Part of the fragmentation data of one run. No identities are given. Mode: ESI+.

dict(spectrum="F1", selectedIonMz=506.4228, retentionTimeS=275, ions={88.1130: 51, 116.1435: 2, 147.0191: 3, 152.0788: 2, 301.1404: 2, 321.0292: 16, 335.1734: 3, 348.2912: 2, 377.0929: 38, 377.1893: 6, 386.3566: 3, 433.1584: 34, 446.3608: 5, 471.2044: 2, 471.3683: 2, 489.2137: 39, 489.2489: 5, 489.3138: 6, 506.4219: 100})

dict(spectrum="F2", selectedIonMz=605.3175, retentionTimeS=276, ions={132.1362: 1, 161.0923: 1, 178.1285: 1, 189.0462: 1, 213.0569: 1, 213.0744: 1, 225.0708: 4, 251.1170: 1, 269.1258: 3, 279.1141: 2, 335.1739: 2, 337.1806: 1, 337.2084: 1, 399.1423: 4, 399.1571: 1, 549.1082: 1, 549.1331: 1, 587.5093: 1, 588.3958: 1, 588.4368: 3, 605.3144: 100})

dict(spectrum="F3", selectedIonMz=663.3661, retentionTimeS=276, ions={125.0003: 3, 184.0729: 100, 185.0744: 37, 186.0773: 16, 565.2562: 4, 605.3052: 8, 621.2951: 3, 621.3287: 7, 622.3136: 5, 625.4174: 3, 643.2657: 3, 645.5265: 8, 663.3677: 45})

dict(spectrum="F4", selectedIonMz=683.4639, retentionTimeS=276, ions={500.4408: 9, 510.1892: 9, 511.1911: 14, 566.2525: 7, 567.2551: 15, 621.3100: 3, 622.3145: 17, 623.3169: 100, 624.4351: 16, 643.2936: 13})

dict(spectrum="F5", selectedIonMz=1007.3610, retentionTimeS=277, ions={387.2182: 1, 479.0735: 3, 621.2995: 3, 622.3183: 5, 643.3048: 4, 895.2361: 32, 945.3328: 1, 951.2911: 11, 951.3322: 5, 990.6256: 1, 1007.3568: 100})

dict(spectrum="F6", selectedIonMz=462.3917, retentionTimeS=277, ions={138.0904: 6, 164.9850: 5, 179.0011: 8, 247.0650: 7, 268.2971: 4, 277.1174: 4, 341.0169: 3, 416.3784: 4, 416.4067: 3, 427.2512: 100, 427.3112: 3, 427.3658: 5, 444.3832: 44, 462.3976: 29})

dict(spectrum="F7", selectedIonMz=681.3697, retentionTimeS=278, ions={223.0510: 4, 271.2057: 5, 279.1142: 5, 335.1770: 9, 453.1232: 9, 509.1847: 36, 565.2482: 36, 621.3094: 100, 622.3170: 4, 681.3710: 28})

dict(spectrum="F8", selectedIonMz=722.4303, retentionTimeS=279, ions={101.1077: 3, 102.1283: 32, 509.1859: 5, 565.2503: 4, 621.3115: 73, 722.4264: 100})

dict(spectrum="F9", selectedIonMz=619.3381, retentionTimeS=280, ions={321.2431: 44, 339.2440: 60, 584.4807: 59, 601.4510: 80, 602.3400: 100})

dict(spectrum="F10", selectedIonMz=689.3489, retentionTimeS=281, ions={69.0463: 12, 184.0736: 1, 621.3121: 3, 628.3230: 4, 629.3215: 13, 687.1505: 1, 689.3486: 100})

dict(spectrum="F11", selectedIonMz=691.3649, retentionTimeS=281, ions={69.0470: 1, 71.0622: 13, 184.0739: 25, 413.2713: 2, 576.5182: 1, 656.5409: 1, 689.1609: 1, 691.3591: 100})

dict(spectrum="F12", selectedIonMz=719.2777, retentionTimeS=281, ions={184.0735: 66, 701.5639: 7, 719.2800: 100})

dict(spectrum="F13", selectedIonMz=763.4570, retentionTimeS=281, ions={143.1188: 6, 143.1544: 100, 703.3019: 15, 763.4545: 46})

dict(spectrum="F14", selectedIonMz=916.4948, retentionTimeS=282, ions={509.1841: 7, 565.2448: 11, 621.3099: 100, 638.3354: 34, 916.4894: 5})

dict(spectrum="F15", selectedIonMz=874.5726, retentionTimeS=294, ions={59.0633: 2, 184.0719: 1, 313.2757: 1, 413.2780: 1, 484.3231: 1, 575.4965: 3, 575.5274: 1, 577.5139: 3, 597.4900: 15, 601.5269: 4, 603.5361: 1, 814.4384: 1, 814.4734: 1, 815.5128: 1, 856.5954: 2, 857.4642: 1, 857.5130: 3, 857.5481: 1, 857.7646: 1, 874.5742: 100})

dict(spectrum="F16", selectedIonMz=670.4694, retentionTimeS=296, ions={59.0645: 7, 105.0696: 14, 119.0896: 15, 135.0752: 8, 231.2136: 6, 369.2300: 6, 385.2895: 9, 385.3075: 18, 397.2498: 10, 397.2701: 6, 453.3688: 5, 481.4003: 13, 505.3373: 8, 519.3467: 6, 519.3731: 10, 519.4023: 6, 533.3652: 6, 561.4804: 20, 607.4023: 10, 617.5845: 10, 625.4016: 13, 625.4144: 27, 635.4834: 17, 635.5698: 6, 653.2645: 6, 653.4468: 21, 653.4796: 100, 668.3340: 9})

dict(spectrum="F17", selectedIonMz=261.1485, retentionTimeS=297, ions={82.9992: 12, 98.9723: 89, 98.9872: 19, 99.9795: 62, 140.0016: 100, 141.0039: 45, 141.0133: 23, 149.0240: 16, 158.9962: 77, 159.0294: 74, 159.9944: 49, 160.0376: 29, 180.9797: 26, 201.0253: 28, 201.0553: 9, 201.0724: 46})

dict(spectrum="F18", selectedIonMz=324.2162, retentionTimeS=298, ions={86.0997: 9, 122.0666: 3, 131.0685: 3, 137.0914: 4, 149.0228: 65, 172.1054: 5, 205.0896: 20, 241.1553: 3, 264.1389: 5, 279.1004: 3, 279.1604: 37, 282.1244: 6, 289.1637: 3, 289.2085: 7, 307.2354: 5, 307.2787: 10, 324.2155: 100})

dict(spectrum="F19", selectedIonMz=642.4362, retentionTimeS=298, ions={59.0643: 3, 105.0711: 11, 119.0863: 3, 313.2896: 3, 385.2975: 4, 505.3596: 10, 589.5001: 9, 607.4145: 3, 607.4681: 12, 607.5084: 3, 625.3207: 10, 625.4101: 100, 625.4553: 23, 642.4297: 43})

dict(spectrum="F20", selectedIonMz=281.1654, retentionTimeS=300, ions={121.0273: 4, 122.0334: 4, 149.0233: 58, 150.0271: 85, 151.0285: 100, 206.0902: 8, 207.0929: 18, 281.1678: 21})

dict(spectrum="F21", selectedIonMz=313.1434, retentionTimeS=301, ions={65.0418: 4, 91.0552: 89, 149.0229: 100, 205.0881: 30, 313.1424: 36})

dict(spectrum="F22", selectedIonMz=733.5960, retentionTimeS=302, ions={184.0735: 25, 675.5461: 100, 733.5964: 20})

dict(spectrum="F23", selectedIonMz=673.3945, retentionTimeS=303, ions={59.0694: 23, 184.0779: 5, 303.1519: 29, 381.2100: 15, 381.2403: 15, 385.1719: 29, 400.2230: 22, 413.2812: 30, 522.3663: 59, 615.1801: 28, 638.4781: 56, 656.4396: 19, 656.4666: 100})

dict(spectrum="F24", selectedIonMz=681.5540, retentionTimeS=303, ions={468.4725: 2, 474.4749: 1, 492.4767: 1, 498.4854: 16, 509.1798: 2, 565.2471: 1, 621.3100: 7, 622.4760: 31, 681.5519: 100})

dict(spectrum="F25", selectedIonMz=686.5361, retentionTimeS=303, ions={113.1323: 3, 149.0221: 26, 167.0329: 6, 184.0735: 22, 205.0847: 7, 261.1533: 5, 279.1595: 28, 391.2836: 100, 514.4578: 12, 515.4553: 4, 638.4526: 19, 639.4495: 3, 675.5502: 49, 676.5499: 9, 686.5308: 25})

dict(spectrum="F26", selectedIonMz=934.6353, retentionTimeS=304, ions={415.1767: 6, 471.2379: 6, 527.2970: 10, 563.2079: 1, 563.2344: 2, 581.2353: 5, 583.3656: 2, 619.2883: 4, 637.2977: 10, 639.4101: 1, 639.4312: 2, 675.3513: 4, 693.3666: 13, 731.4178: 7, 749.4244: 22, 787.4670: 1, 787.4915: 2, 805.4963: 8, 843.5333: 1, 843.5622: 1, 861.5605: 2, 899.6110: 1, 917.5939: 1, 917.7030: 1, 931.6561: 1, 934.6436: 100})

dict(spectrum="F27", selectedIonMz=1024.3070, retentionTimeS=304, ions={104.1125: 7, 184.0770: 9, 262.2527: 10, 514.4432: 29, 518.4835: 28, 518.4992: 4, 519.4783: 11, 519.5073: 18, 537.5052: 11, 639.4661: 24, 675.5053: 17, 675.5258: 36, 675.5577: 29, 676.5405: 42, 697.4884: 34, 697.5251: 100, 698.5101: 13, 698.5236: 26, 859.3986: 5, 962.4155: 15, 962.4461: 15, 964.4219: 5, 1006.6124: 20, 1006.6885: 10, 1024.3011: 70})

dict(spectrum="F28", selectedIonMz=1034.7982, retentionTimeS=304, ions={413.2606: 12, 413.2884: 5, 414.2813: 8, 514.4646: 13, 638.4563: 43, 639.4607: 34, 643.2845: 4, 643.3073: 11, 644.2880: 34, 644.3275: 4, 697.5075: 46, 697.5327: 100, 697.5599: 14, 698.5182: 25, 895.2310: 28, 965.3273: 13, 1031.5417: 11, 1034.8029: 49})

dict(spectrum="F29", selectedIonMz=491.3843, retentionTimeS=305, ions={59.0623: 23, 100.1133: 2, 101.0742: 1, 101.1079: 12, 306.1177: 1, 357.3029: 4, 362.1916: 7, 379.1646: 2, 418.2569: 4, 431.3234: 1, 435.2308: 1, 459.3796: 4, 473.4033: 1, 474.3135: 10, 491.3916: 100})

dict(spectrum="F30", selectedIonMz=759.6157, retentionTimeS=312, ions={184.0731: 24, 701.5606: 100, 759.6131: 17})

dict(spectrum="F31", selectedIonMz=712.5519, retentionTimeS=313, ions={184.0727: 32, 523.4699: 4, 540.4717: 17, 653.4811: 5, 664.4661: 36, 665.4796: 4, 683.5228: 3, 695.5015: 4, 699.3264: 3, 701.5614: 100, 702.5566: 19, 712.5425: 83})

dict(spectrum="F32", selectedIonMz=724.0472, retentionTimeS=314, ions={540.4750: 38, 541.4791: 62, 664.4686: 43, 665.4720: 100})

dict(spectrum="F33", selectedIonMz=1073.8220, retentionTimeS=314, ions={540.4754: 7, 664.4651: 14, 723.5391: 100, 724.5480: 17, 1073.8188: 36})

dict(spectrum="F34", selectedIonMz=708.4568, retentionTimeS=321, ions={88.1123: 10, 161.0943: 1, 184.0726: 2, 250.2522: 1, 429.2444: 1, 430.2384: 3, 455.7864: 1, 455.7985: 2, 488.4799: 3, 506.4821: 2, 506.5100: 1, 519.4919: 1, 524.4869: 1, 525.5160: 3, 593.5324: 3, 621.3443: 5, 621.3693: 3, 649.4473: 1, 649.4890: 4, 668.4099: 1, 668.4380: 1, 678.9949: 5, 679.4985: 2, 690.5612: 1, 691.3453: 3, 691.5156: 2, 706.1594: 2, 708.4501: 100})

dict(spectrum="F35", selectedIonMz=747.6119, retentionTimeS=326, ions={184.0726: 48, 301.1413: 44, 469.3241: 3, 469.3644: 28, 689.5620: 100, 747.6028: 86})

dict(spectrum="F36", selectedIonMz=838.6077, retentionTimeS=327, ions={184.0717: 10, 753.5219: 11, 780.5549: 100, 820.6130: 6, 838.6085: 30})

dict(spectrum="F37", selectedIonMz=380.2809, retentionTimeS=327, ions={60.0824: 3, 102.1274: 100, 251.0422: 9, 298.3092: 7, 363.3088: 4, 380.2779: 24})

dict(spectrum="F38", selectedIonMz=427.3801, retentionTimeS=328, ions={71.0868: 4, 88.1105: 7, 102.1246: 3, 121.1000: 5, 121.1054: 4, 139.1076: 15, 165.0880: 6, 185.1155: 100, 297.2447: 19, 315.2628: 5, 377.3537: 4, 383.1736: 20, 395.3519: 4, 409.3355: 6, 410.3099: 6, 410.3923: 24, 410.4156: 7, 410.4458: 4})

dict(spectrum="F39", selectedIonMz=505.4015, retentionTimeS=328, ions={59.0628: 29, 427.3659: 3, 470.3628: 2, 470.3755: 4, 505.4015: 100})

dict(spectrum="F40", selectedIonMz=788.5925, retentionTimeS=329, ions={184.0719: 13, 730.5386: 100, 788.5935: 22})

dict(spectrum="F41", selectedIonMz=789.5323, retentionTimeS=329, ions={184.0724: 13, 730.5396: 8, 731.5421: 100})

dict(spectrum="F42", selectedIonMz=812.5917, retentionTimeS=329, ions={184.0717: 14, 754.5402: 100, 794.6088: 6, 812.5922: 40})

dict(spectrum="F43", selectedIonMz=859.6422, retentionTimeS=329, ions={413.2659: 100, 469.3499: 17, 752.5219: 4, 777.5125: 3, 828.5670: 4})

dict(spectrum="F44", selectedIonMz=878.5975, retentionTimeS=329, ions={184.0723: 4, 601.5208: 100, 861.5541: 16})

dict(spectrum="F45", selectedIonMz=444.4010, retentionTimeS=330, ions={59.0623: 3, 71.0880: 3, 121.1011: 7, 139.1103: 17, 185.1155: 99, 203.1282: 6, 297.2463: 16, 315.2506: 18, 427.3785: 100, 444.4055: 21})

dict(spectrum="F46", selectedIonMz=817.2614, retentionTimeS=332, ions={59.0624: 6, 163.1136: 2, 179.1069: 7, 184.0714: 7, 219.1748: 19, 220.1765: 4, 233.1936: 2, 234.1934: 2, 318.1877: 1, 363.2856: 1, 470.2265: 4, 526.3057: 2, 576.2620: 1, 582.3571: 2, 632.3369: 2, 688.3836: 3, 730.5388: 32, 744.4614: 3, 754.5069: 1, 759.5663: 3, 800.5270: 12, 800.5695: 2, 817.2663: 100})

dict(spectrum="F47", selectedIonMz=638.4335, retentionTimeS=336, ions={88.1124: 8, 279.1122: 3, 335.1772: 4, 453.1243: 5, 509.1862: 23, 565.2478: 15, 621.3133: 100, 638.4341: 48})

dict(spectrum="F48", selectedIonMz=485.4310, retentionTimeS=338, ions={59.0626: 31, 256.2644: 3, 450.4217: 1, 450.4442: 2, 468.4305: 4, 468.4486: 3, 485.4348: 100})

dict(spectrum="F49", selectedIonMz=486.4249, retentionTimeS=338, ions={57.0729: 4, 59.0630: 7, 60.0656: 2, 71.0879: 5, 85.1018: 2, 88.1106: 3, 99.0819: 3, 99.1160: 2, 101.0242: 3, 169.1957: 3, 183.2097: 9, 199.0972: 9, 211.2455: 3, 253.2906: 24, 353.3072: 26, 437.3720: 3, 451.4138: 3, 451.4276: 13, 469.3509: 4, 469.3885: 64, 486.4255: 100})

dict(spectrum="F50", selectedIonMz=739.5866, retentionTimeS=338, ions={146.9812: 6, 184.0715: 25, 555.4891: 5, 556.5083: 100, 598.4946: 49, 679.4569: 5, 679.5084: 3, 680.5010: 78, 737.1975: 5})

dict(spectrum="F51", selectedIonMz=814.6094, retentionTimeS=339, ions={184.0724: 13, 631.4692: 4, 755.4615: 4, 756.5555: 100, 814.5992: 32})

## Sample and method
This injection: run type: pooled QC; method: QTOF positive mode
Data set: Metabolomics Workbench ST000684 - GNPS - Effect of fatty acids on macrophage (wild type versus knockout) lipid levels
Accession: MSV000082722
